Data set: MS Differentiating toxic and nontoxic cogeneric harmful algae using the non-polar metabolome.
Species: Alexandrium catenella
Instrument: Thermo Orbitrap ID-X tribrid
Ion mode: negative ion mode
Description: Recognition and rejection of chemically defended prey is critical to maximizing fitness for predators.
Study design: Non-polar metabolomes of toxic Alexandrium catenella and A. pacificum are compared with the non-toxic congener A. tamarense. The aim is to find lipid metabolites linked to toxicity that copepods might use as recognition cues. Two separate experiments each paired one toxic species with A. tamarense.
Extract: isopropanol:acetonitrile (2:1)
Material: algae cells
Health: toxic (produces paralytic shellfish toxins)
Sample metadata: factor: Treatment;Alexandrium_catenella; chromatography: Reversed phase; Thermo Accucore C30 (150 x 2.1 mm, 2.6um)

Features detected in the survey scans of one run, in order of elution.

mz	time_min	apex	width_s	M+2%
231.885	0.69	9.4e4	3	-
165.894	0.69	8.7e4	3	-
154.869	0.70	2.8e5	3	-
172.830	0.71	1.3e5	6	-
1197.535	0.72	3.6e5	12	-
949.671	0.72	2.9e5	4	-
276.028	0.72	1.1e5	5	-
158.847	0.73	5.3e5	4	-
166.833	0.73	3.1e5	6	-
266.925	0.73	2.6e5	3	-
196.911	0.73	2.4e5	6	-
595.260	0.73	2.4e5	12	-
204.792	0.73	2.0e5	4	-
206.790	0.73	1.7e5	3	-
294.135	0.73	1.2e5	7	-
415.107	0.73	1.1e5	4	-
327.120	0.73	1.1e5	7	-
208.787	0.73	1.1e5	5	-
600.389	0.73	1.0e5	6	-
235.028	0.73	9.3e4	5	-
166.026	0.74	3.6e5	6	-
161.944	0.74	2.9e5	7	-
251.129	0.74	2.3e5	14	-
213.044	0.74	2.3e5	8	-
332.915	0.74	2.2e5	6	-
296.036	0.74	2.1e5	6	-
212.006	0.74	1.9e5	6	-
206.908	0.74	1.9e5	4	-
431.102	0.74	1.7e5	7	-
1787.521	0.74	1.3e5	5	-
208.906	0.74	1.3e5	4	-
213.964	0.74	1.3e5	7	-
324.823	0.74	1.2e5	3	-
308.151	0.74	1.2e5	8	-
1789.025	0.74	1.2e5	4	-
275.060	0.74	1.2e5	9	-
309.075	0.74	1.1e5	6	-
161.995	0.74	1.1e5	5	-
504.855	0.74	1.1e5	3	-
310.949	0.74	1.1e5	4	-
394.200	0.74	1.1e5	4	-
163.002	0.74	9.9e4	6	-
196.062	0.74	9.2e4	4	-
344.059	0.74	8.9e4	6	-
403.089	0.74	8.9e4	4	-
378.847	0.74	8.8e4	4	-
294.039	0.75	5.5e5	6	-
939.642	0.75	5.3e5	6	33
328.062	0.75	4.3e5	7	-
265.039	0.75	4.1e5	6	-
368.879	0.75	3.5e5	6	40
585.231	0.75	3.2e5	5	-
243.099	0.75	2.9e5	7	-
274.896	0.75	2.8e5	4	-
759.421	0.75	2.4e5	4	-
432.142	0.75	2.3e5	8	-
193.018	0.75	2.2e5	7	-
294.075	0.75	2.0e5	6	-
212.057	0.75	2.0e5	12	-
757.423	0.75	1.9e5	6	-
177.990	0.75	1.9e5	4	-
407.102	0.75	1.8e5	12	-
196.025	0.75	1.8e5	7	-
266.865	0.75	1.8e5	4	-
173.435	0.75	1.8e5	17	-
427.107	0.75	1.7e5	5	-
289.949	0.75	1.7e5	6	-
268.802	0.75	1.6e5	3	-
288.928	0.75	1.5e5	4	-
293.071	0.75	1.4e5	9	-
341.947	0.75	1.4e5	7	-
222.969	0.75	1.3e5	4	-
740.493	0.75	1.3e5	4	-
269.892	0.75	1.3e5	6	-
791.490	0.75	1.3e5	8	-
226.036	0.75	1.3e5	7	-
286.922	0.75	1.3e5	3	-
341.088	0.75	1.2e5	5	-
471.143	0.75	1.2e5	6	-
244.047	0.75	1.1e5	6	-
270.799	0.75	1.1e5	3	-
238.036	0.75	1.1e5	3	-
458.861	0.75	1.0e5	4	-
312.857	0.75	1.0e5	4	-
305.070	0.75	9.2e4	4	-
279.921	0.76	5.1e5	6	-
398.905	0.76	3.0e5	4	-
284.925	0.76	2.8e5	4	-
281.918	0.76	2.7e5	6	-
234.841	0.76	2.4e5	5	-
165.940	0.76	2.3e5	6	-
388.876	0.76	2.3e5	5	-
533.254	0.76	2.3e5	7	-
390.873	0.76	2.3e5	4	-
310.070	0.76	2.2e5	7	-
268.096	0.76	2.0e5	5	-
531.256	0.76	1.9e5	6	-
320.889	0.76	1.9e5	5	-
230.997	0.76	1.9e5	4	-
322.886	0.76	1.9e5	5	-
